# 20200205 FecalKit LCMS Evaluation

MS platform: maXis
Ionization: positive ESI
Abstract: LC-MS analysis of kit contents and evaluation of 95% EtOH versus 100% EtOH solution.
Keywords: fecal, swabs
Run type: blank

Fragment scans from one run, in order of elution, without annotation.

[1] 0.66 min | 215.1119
84.931 / 576
121.069 / 529
124.937 / 436
127.941 / 405
133.898 / 358
149.916 / 483
173.980 / 872
178.954 / 685
179.907 / 483
182.061 / 576
187.133 / 779
192.874 / 452
193.001 / 374
215.112 / 10000

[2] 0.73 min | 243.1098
120.034 / 242
123.054 / 406
130.041 / 389
133.052 / 260
136.966 / 398
144.067 / 216
144.971 / 156
145.880 / 346
151.162 / 190
158.024 / 156
164.095 / 311
166.148 / 337
173.082 / 372
174.957 / 467
195.943 / 199
195.989 / 242
201.092 / 303
208.899 / 225
215.113 / 1030
216.093 / 346
218.953 / 381
243.109 / 10000

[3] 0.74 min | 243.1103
120.055 / 410
148.876 / 492
156.944 / 293
157.051 / 199
158.062 / 340
166.958 / 398
166.984 / 410
176.994 / 375
186.922 / 375
192.923 / 421
202.026 / 527
202.091 / 351
213.092 / 363
215.110 / 1019
243.108 / 10000

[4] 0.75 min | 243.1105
120.056 / 297
164.960 / 351
172.956 / 297
173.084 / 234
181.967 / 261
197.962 / 315
198.958 / 324
210.086 / 288
210.931 / 378
215.111 / 1115
216.095 / 566
220.880 / 306
222.088 / 576
243.108 / 10000

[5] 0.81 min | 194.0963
84.929 / 564
85.070 / 667
89.029 / 513
114.930 / 598
116.941 / 513
118.918 / 667
124.937 / 564
131.055 / 615
135.020 / 1777
135.947 / 957
143.040 / 718
149.074 / 359
152.064 / 581
152.873 / 581
152.932 / 1060
152.994 / 598
161.036 / 701
170.938 / 615
175.957 / 393
190.948 / 496
194.099 / 10000

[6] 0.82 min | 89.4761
82.966 / 1295
86.974 / 10000
86.998 / 1276

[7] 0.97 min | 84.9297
82.952 / 1104
84.930 / 10000

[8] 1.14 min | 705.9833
80.916 / 538
83.030 / 864
84.929 / 488
186.946 / 400
247.811 / 588
248.799 / 388
251.942 / 425
289.904 / 463
292.902 / 400
331.946 / 388
394.772 / 400
419.758 / 450
454.988 / 325
510.818 / 325
536.761 / 488
546.785 / 350
582.010 / 313
596.513 / 463
598.436 / 325
602.020 / 526
614.884 / 413
622.034 / 400
623.035 / 400
627.854 / 400
644.015 / 10000
645.016 / 2891
646.022 / 926
685.984 / 400

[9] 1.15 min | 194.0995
84.929 / 1842
86.946 / 605
90.916 / 789
109.072 / 816
112.967 / 1526
130.974 / 1210
131.922 / 1553
134.048 / 789
134.978 / 869
135.022 / 3027
136.025 / 921
138.917 / 974
148.062 / 1027
148.957 / 1079
152.934 / 842
155.004 / 737
158.976 / 737
161.033 / 1079
165.009 / 737
174.854 / 1158
174.883 / 1000
176.001 / 1053
176.990 / 974
180.961 / 1053
194.098 / 10000

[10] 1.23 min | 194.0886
84.928 / 1337
108.932 / 1386
118.900 / 891
128.954 / 1188
130.981 / 1089
134.917 / 2722
135.021 / 10000
135.099 / 2178
140.928 / 1435
152.935 / 792
162.896 / 1288
169.957 / 1832
170.944 / 2129
175.923 / 1435
176.993 / 1782
180.928 / 2427

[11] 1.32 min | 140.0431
79.970 / 1031
97.941 / 1823
99.051 / 839
99.986 / 1271
111.941 / 911
113.936 / 1870
116.939 / 983
120.911 / 983
140.046 / 10000

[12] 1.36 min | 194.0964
92.911 / 742
99.957 / 742
101.921 / 818
114.029 / 844
121.070 / 818
129.938 / 1049
130.947 / 1406
131.927 / 1023
135.021 / 3120
146.952 / 767
148.967 / 972
150.926 / 793
151.930 / 537
152.978 / 870
156.907 / 895
159.949 / 895
169.963 / 972
176.991 / 895
194.099 / 10000

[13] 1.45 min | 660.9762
82.989 / 6764
266.069 / 3970
290.814 / 4703
305.035 / 2941
316.921 / 5293
436.805 / 4118
508.785 / 5441
509.767 / 3234
526.847 / 3382
562.725 / 5144
564.418 / 10000
568.777 / 3234
574.271 / 4852
593.218 / 6616
594.851 / 4411
601.737 / 3823
620.835 / 3823
622.030 / 7498
644.008 / 3382
657.972 / 5293

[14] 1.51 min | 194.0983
129.952 / 687
130.948 / 1511
130.975 / 549
132.026 / 961
135.021 / 5688
136.025 / 1071
136.068 / 1786
152.920 / 879
156.888 / 961
159.945 / 549
170.958 / 659
180.946 / 851
194.101 / 10000

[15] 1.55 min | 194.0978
82.949 / 1135
84.997 / 667
89.031 / 757
99.959 / 612
109.075 / 757
126.003 / 793
130.941 / 486
130.977 / 522
134.918 / 576
135.020 / 1711
136.908 / 757
141.950 / 450
148.974 / 630
152.935 / 757
153.064 / 414
154.922 / 612
157.074 / 630
164.972 / 432
166.005 / 685
177.076 / 396
180.895 / 667
186.913 / 793
188.945 / 414
194.099 / 10000

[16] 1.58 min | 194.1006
82.913 / 518
108.026 / 561
108.943 / 532
116.942 / 748
122.922 / 446
132.881 / 475
133.062 / 403
134.915 / 518
135.019 / 3511
137.112 / 417
143.014 / 532
147.093 / 331
148.992 / 504
151.933 / 475
152.037 / 691
152.920 / 360
164.966 / 1395
170.955 / 360
172.086 / 748
183.953 / 734
194.100 / 10000

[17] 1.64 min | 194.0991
84.909 / 940
89.031 / 726
90.035 / 598
107.021 / 769
125.962 / 641
130.978 / 790
135.021 / 1646
136.024 / 983
148.965 / 406
150.030 / 1047
150.983 / 748
158.943 / 470
170.935 / 812
175.003 / 897
176.990 / 1111
194.098 / 10000

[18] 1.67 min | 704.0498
272.883 / 299
274.873 / 329
322.887 / 259
384.926 / 209
391.008 / 379
399.335 / 568
422.709 / 289
455.724 / 289
474.284 / 299
504.799 / 369
534.824 / 319
542.371 / 379
578.821 / 339
591.779 / 289
602.016 / 289
609.151 / 339
626.815 / 379
636.827 / 439
644.009 / 10000
645.017 / 1526
645.065 / 548
649.359 / 229

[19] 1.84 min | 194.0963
84.929 / 2025
85.919 / 3071
86.945 / 1961
87.015 / 2940
99.960 / 2352
125.961 / 1830
133.064 / 3136
135.018 / 10000
136.017 / 2352
136.992 / 1307
143.944 / 2221
146.937 / 2483
148.990 / 4379
151.938 / 1568
152.098 / 1765
152.929 / 1765
170.948 / 3136
175.024 / 1896
190.942 / 1896

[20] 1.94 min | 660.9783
245.924 / 5542
298.929 / 2771
301.007 / 4458
318.044 / 2289
380.843 / 2529
388.871 / 2651
470.810 / 3494
488.807 / 2529
521.859 / 3374
532.748 / 3252
537.216 / 3977
549.854 / 3613
562.732 / 3252
582.003 / 2410
588.105 / 3855
594.806 / 3977
602.022 / 4700
602.875 / 2891
613.628 / 3855
622.036 / 7710
632.732 / 2529
641.001 / 10000
641.505 / 4700
645.151 / 2529
660.986 / 5781

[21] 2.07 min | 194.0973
75.013 / 671
84.929 / 671
107.941 / 631
109.931 / 375
130.976 / 592
131.909 / 848
133.966 / 631
135.021 / 3293
136.023 / 809
136.910 / 651
152.980 / 671
158.900 / 493
164.963 / 671
170.957 / 1085
182.932 / 671
187.982 / 395
188.032 / 631
188.949 / 927
191.000 / 651
194.099 / 10000

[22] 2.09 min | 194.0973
76.938 / 478
108.961 / 365
115.933 / 618
116.904 / 674
135.020 / 3215
139.008 / 421
147.935 / 393
149.885 / 295
151.948 / 548
159.092 / 239
164.056 / 590
177.005 / 450
188.936 / 618
194.098 / 10000

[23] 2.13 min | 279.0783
92.019 / 820
93.023 / 276
124.062 / 2444
135.017 / 385
136.970 / 184
143.974 / 326
144.074 / 343
155.991 / 1004
159.054 / 218
165.076 / 335
171.066 / 335
178.977 / 184
179.083 / 301
186.013 / 2578
191.073 / 293
195.896 / 276
198.896 / 285
200.032 / 276
204.028 / 2075
213.093 / 602
223.081 / 226
229.979 / 259
244.961 / 184
254.939 / 184
261.207 / 268
266.953 / 293
277.092 / 326
279.080 / 10000

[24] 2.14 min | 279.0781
80.018 / 62
92.019 / 638
95.032 / 89
108.017 / 906
109.020 / 121
122.046 / 133
123.906 / 71
124.061 / 2402
125.063 / 244
155.989 / 1785
156.993 / 165
157.990 / 80
186.014 / 1542
187.020 / 85
204.026 / 2153
205.031 / 148
206.022 / 143
213.098 / 421
213.903 / 64
279.078 / 10000

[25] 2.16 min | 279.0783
92.020 / 390
93.024 / 81
108.017 / 786
122.046 / 85
123.053 / 81
124.062 / 2135
125.065 / 172
155.989 / 1406
156.992 / 123
157.984 / 79
186.014 / 1599
187.017 / 139
188.008 / 62
204.027 / 1763
205.029 / 96
213.096 / 541
214.105 / 66
279.079 / 10000

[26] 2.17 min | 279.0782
92.021 / 447
108.017 / 718
122.046 / 91
124.061 / 1948
125.065 / 151
155.989 / 1539
156.992 / 130
186.014 / 1638
187.015 / 139
204.026 / 1630
205.029 / 85
213.097 / 439
279.078 / 10000

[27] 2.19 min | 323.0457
113.032 / 735
122.047 / 802
135.063 / 1002
168.916 / 802
181.849 / 779
208.076 / 779
210.953 / 646
223.904 / 735
245.134 / 913
251.033 / 779
257.059 / 446
277.088 / 601
278.963 / 601
279.076 / 913
281.074 / 668
282.887 / 713
283.892 / 623
288.951 / 379
307.076 / 913
318.862 / 623
321.231 / 713
323.043 / 10000

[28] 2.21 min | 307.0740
124.063 / 2147
160.016 / 642
167.992 / 660
173.998 / 495
183.988 / 1046
186.007 / 459
188.901 / 679
193.064 / 404
194.990 / 404
195.902 / 624
200.949 / 624
204.022 / 660
220.921 / 715
226.869 / 459
238.084 / 587
241.094 / 367
249.131 / 972
250.052 / 771
251.105 / 605
262.957 / 459
263.893 / 367
274.899 / 587
274.910 / 734
300.863 / 477
305.127 / 1064
307.073 / 10000

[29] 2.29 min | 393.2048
84.930 / 917
154.994 / 750
190.826 / 972
210.844 / 972
238.821 / 1694
259.013 / 889
261.130 / 1000
261.914 / 1444
265.913 / 750
276.966 / 944
296.867 / 1111
296.899 / 1194
298.957 / 833
307.133 / 917
308.886 / 1028
315.014 / 861
323.941 / 806
328.897 / 1472
334.248 / 806
335.178 / 1083
338.950 / 778
342.057 / 1666
360.003 / 917
373.955 / 1500
376.972 / 1000
384.021 / 1000
391.208 / 750
393.200 / 10000

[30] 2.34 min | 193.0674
84.928 / 8037
90.944 / 2803
107.021 / 2336
118.931 / 3831
123.040 / 3364
125.962 / 3457
133.944 / 2150
134.915 / 4392
135.022 / 10000
135.088 / 4019
137.943 / 4673
138.924 / 3271
140.958 / 2710
151.923 / 2803
162.877 / 4019
164.967 / 3364
168.976 / 1963
176.013 / 3457
188.163 / 1589
190.951 / 5981
193.068 / 6167

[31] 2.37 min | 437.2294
99.953 / 1132
158.906 / 948
189.889 / 948
220.904 / 887
244.994 / 978
253.875 / 917
262.961 / 1254
274.810 / 1040
307.882 / 1040
311.855 / 917
318.882 / 1132
321.116 / 1254
337.892 / 1406
350.962 / 1652
352.976 / 1009
357.832 / 1101
360.996 / 1406
362.667 / 856
368.961 / 978
373.187 / 1071
391.992 / 1009
393.375 / 887
394.825 / 1345
400.893 / 917
405.035 / 1071
410.773 / 1223
431.741 / 1193
437.232 / 10000

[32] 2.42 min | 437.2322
106.928 / 1066
137.923 / 1147
174.891 / 956
211.935 / 1311
219.004 / 1147
238.839 / 874
274.933 / 901
287.928 / 1120
306.941 / 1011
318.865 / 1011
337.874 / 929
348.383 / 1311
355.438 / 956
368.872 / 874
370.002 / 984
373.008 / 929
373.878 / 1803
388.458 / 984
395.935 / 820
397.340 / 847
399.008 / 1229
400.777 / 874
415.200 / 1284
415.263 / 1066
417.946 / 820
426.964 / 1202
434.477 / 1093
437.227 / 10000

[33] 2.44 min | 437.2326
80.916 / 4861
99.954 / 5278
226.891 / 3750
236.905 / 6111
241.824 / 5278
271.325 / 4167
282.824 / 6944
289.929 / 3472
296.928 / 4306
297.869 / 6250
315.075 / 5139
316.814 / 5000
318.820 / 5694
320.865 / 7639
335.933 / 5417
346.966 / 3750
362.857 / 3750
374.883 / 5139
385.876 / 6111
386.340 / 3611
389.041 / 5417
390.146 / 10000
413.474 / 6111
415.954 / 4167
417.012 / 3750
417.986 / 5694
418.464 / 5556
435.265 / 3889

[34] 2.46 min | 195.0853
89.026 / 2856
121.070 / 2533
130.979 / 4026
134.857 / 2338
135.021 / 10000
137.950 / 1558
149.968 / 2013
152.943 / 2726
153.028 / 2402
156.937 / 1558
169.913 / 2338
170.881 / 2272
170.952 / 1169
172.039 / 2922
172.987 / 1947
193.065 / 2272

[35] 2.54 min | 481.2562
84.930 / 631
115.935 / 437
166.039 / 421
191.006 / 550
193.062 / 599
269.994 / 502
288.917 / 712
292.105 / 486
292.795 / 728
292.888 / 583
293.848 / 696
296.935 / 502
310.888 / 550
339.345 / 599
352.839 / 663
373.100 / 486
387.940 / 712
392.481 / 1440
405.440 / 502
413.986 / 486
415.852 / 534
427.989 / 566
428.876 / 469
432.831 / 486
439.504 / 1036
455.243 / 647
464.896 / 534
481.260 / 10000

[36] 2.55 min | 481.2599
148.988 / 923
188.903 / 1019
199.006 / 1465
207.074 / 1115
240.772 / 1592
247.852 / 1625
255.116 / 1338
262.866 / 1242
264.053 / 1306
264.810 / 923
278.885 / 1338
294.897 / 1592
296.815 / 955
299.876 / 1179
310.846 / 1115
329.083 / 988
333.186 / 923
341.413 / 1625
342.218 / 1560
382.900 / 955
384.836 / 1306
411.939 / 1910
414.814 / 1019
428.040 / 988
439.064 / 1146
441.499 / 1019
452.997 / 1051
481.259 / 10000

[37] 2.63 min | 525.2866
174.967 / 457
180.999 / 430
193.040 / 403
225.034 / 551
287.030 / 538
297.123 / 417
297.982 / 551
309.136 / 430
340.930 / 443
345.857 / 538
346.828 / 417
366.865 / 538
372.901 / 591
395.946 / 565
403.181 / 430
409.767 / 457
425.054 / 524
430.488 / 497
442.830 / 443
443.427 / 457
446.955 / 551
452.834 / 1062
454.864 / 511
455.102 / 430
477.139 / 484
477.442 / 443
495.199 / 457
525.286 / 10000

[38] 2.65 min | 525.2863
115.934 / 734
273.005 / 1271
274.813 / 819
308.805 / 1102
309.077 / 989
325.266 / 734
328.910 / 904
330.828 / 819
330.872 / 904
331.941 / 678
360.051 / 1074
369.053 / 649
378.955 / 1187
384.828 / 932
388.768 / 932
398.896 / 932
402.934 / 961
409.402 / 1187
449.899 / 1526
452.333 / 819
470.005 / 678
480.061 / 1724
481.137 / 932
482.892 / 1102
483.073 / 961
486.854 / 593
510.026 / 932
525.289 / 10000

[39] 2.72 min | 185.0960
84.929 / 860
97.966 / 900
99.050 / 800
114.944 / 660
115.936 / 1541
115.977 / 740
121.952 / 920
125.962 / 1260
126.026 / 780
133.047 / 620
139.979 / 740
143.938 / 1780
143.975 / 1420
145.083 / 1281
148.990 / 600
153.936 / 820
156.939 / 680
156.997 / 840
161.023 / 780
161.987 / 1100
163.092 / 780
167.091 / 1100
169.884 / 640
173.027 / 680
181.013 / 680
181.110 / 660
181.933 / 1200
185.096 / 10000

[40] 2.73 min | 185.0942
84.930 / 1637
98.945 / 675
99.033 / 623
101.922 / 831
126.928 / 1013
127.067 / 805
139.949 / 1273
141.935 / 675
142.978 / 805
143.976 / 831
144.908 / 987
145.933 / 805
148.965 / 519
152.027 / 1221
153.011 / 728
157.950 / 1091
158.945 / 909
160.973 / 1013
161.946 / 1065
162.030 / 961
162.982 / 728
163.084 / 857
163.099 / 1143
167.141 / 779
171.065 / 1143
180.003 / 753
180.995 / 857
185.096 / 10000

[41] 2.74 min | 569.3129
166.021 / 750
212.898 / 905
287.016 / 698
290.933 / 750
316.279 / 1447
354.897 / 723
366.770 / 672
374.955 / 827
402.439 / 878
409.808 / 775
430.908 / 1008
443.845 / 775
450.464 / 1783
456.824 / 905
462.897 / 1240
464.460 / 723
478.936 / 750
491.962 / 878
496.293 / 1085
502.892 / 853
507.489 / 827
511.198 / 723
511.907 / 1033
524.049 / 827
529.939 / 827
545.082 / 878
562.135 / 698
569.314 / 10000

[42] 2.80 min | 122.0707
79.951 / 818
95.021 / 520
97.960 / 688
99.963 / 428
100.114 / 372
106.991 / 595
107.919 / 576
113.937 / 2101
115.918 / 483
122.070 / 10000

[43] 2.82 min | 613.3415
112.050 / 800
258.856 / 1028
268.135 / 1086
283.899 / 829
386.822 / 914
386.866 / 829
398.111 / 1143
400.877 / 1771
422.901 / 857
426.662 / 857
444.801 / 1171
458.889 / 1200
493.808 / 886
494.510 / 829
504.926 / 972
505.271 / 972
508.883 / 914
509.449 / 1315
510.751 / 1057
514.438 / 1371
524.958 / 914
540.886 / 1086
543.874 / 943
581.797 / 1371
610.639 / 1229
611.334 / 914
611.819 / 943
613.344 / 10000

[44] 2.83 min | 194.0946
84.928 / 520
89.029 / 1765
99.958 / 769
111.020 / 837
130.979 / 1516
133.969 / 792
134.975 / 701
135.023 / 5181
144.959 / 973
145.049 / 634
150.920 / 883
150.986 / 634
152.941 / 634
169.940 / 950
176.996 / 995
181.973 / 565
183.966 / 679
194.098 / 10000

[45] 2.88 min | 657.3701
136.893 / 892
247.918 / 892
292.800 / 1169
293.121 / 1200
313.131 / 954
324.879 / 892
333.950 / 1046
366.336 / 1108
368.410 / 1077
398.768 / 1354
401.844 / 1016
410.794 / 984
424.883 / 1200
425.177 / 923
448.968 / 1077
504.758 / 1293
507.904 / 1230
527.847 / 1384
559.068 / 1200
564.766 / 892
567.377 / 1169
575.542 / 1016
603.409 / 984
606.413 / 984
609.980 / 1354
637.167 / 984
650.581 / 1046
657.364 / 10000

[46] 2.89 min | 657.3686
115.059 / 1541
138.983 / 1226
179.984 / 912
259.114 / 1163
327.161 / 1038
357.141 / 1038
363.007 / 1100
394.954 / 1510
400.903 / 944
435.849 / 1257
474.368 / 1289
509.922 / 1100
518.807 / 975
522.791 / 1321
557.684 / 1132
562.808 / 975
567.105 / 1321
567.231 / 1038
573.348 / 944
582.988 / 944
583.859 / 1257
586.506 / 1132
590.107 / 1257
590.937 / 1006
602.018 / 1006
602.295 / 944
621.702 / 1069
657.364 / 10000

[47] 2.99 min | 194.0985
84.927 / 504
98.960 / 378
99.965 / 416
119.063 / 391
130.980 / 958
132.975 / 328
134.939 / 341
134.998 / 467
135.020 / 2030
137.181 / 214
148.978 / 240
152.942 / 618
152.999 / 353
155.981 / 542
164.926 / 744
169.967 / 542
175.090 / 454
177.951 / 517
178.023 / 202
178.972 / 366
183.902 / 416
184.931 / 290
189.206 / 252
191.084 / 353
194.099 / 10000

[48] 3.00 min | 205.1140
84.928 / 1569
87.016 / 690
112.965 / 627
125.962 / 544
158.975 / 795
162.927 / 837
164.984 / 711
166.960 / 649
168.975 / 649
172.904 / 920
176.990 / 607
178.101 / 2218
179.100 / 356
179.933 / 900
188.060 / 670
189.104 / 690
191.985 / 816
192.922 / 1025
205.114 / 10000

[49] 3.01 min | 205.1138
84.931 / 946
95.984 / 460
99.956 / 622
117.993 / 405
119.057 / 216
123.018 / 689
130.866 / 432
130.973 / 419
138.962 / 514
141.961 / 486
156.974 / 676
161.042 / 594
161.913 / 446
163.014 / 365
163.960 / 622
163.985 / 730
164.994 / 311
174.880 / 460
174.955 / 581
176.979 / 311
178.097 / 1824
191.006 / 297
193.942 / 446
198.943 / 540
205.114 / 10000

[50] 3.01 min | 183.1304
97.940 / 10000
100.899 / 787
100.985 / 1270
101.923 / 1447
113.937 / 3833
115.951 / 914
121.995 / 964
123.057 / 1675
123.112 / 762
124.064 / 939
125.941 / 837
127.017 / 863
128.914 / 863
129.051 / 1041
130.977 / 1294
141.934 / 6016
142.955 / 1066
143.909 / 812
143.982 / 1193
153.991 / 1015
156.118 / 2385
156.959 / 888
158.948 / 2107
158.977 / 964
159.949 / 3376
165.070 / 1827
172.052 / 1345
178.107 / 1066

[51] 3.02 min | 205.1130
84.928 / 424
98.079 / 485
111.944 / 394
113.939 / 470
114.947 / 606
116.974 / 530
128.951 / 728
132.989 / 515
159.962 / 545
160.882 / 349
162.901 / 454
163.005 / 545
172.035 / 545
173.065 / 818
178.104 / 1940
182.933 / 651
187.074 / 591
196.026 / 773
196.114 / 349
205.114 / 10000
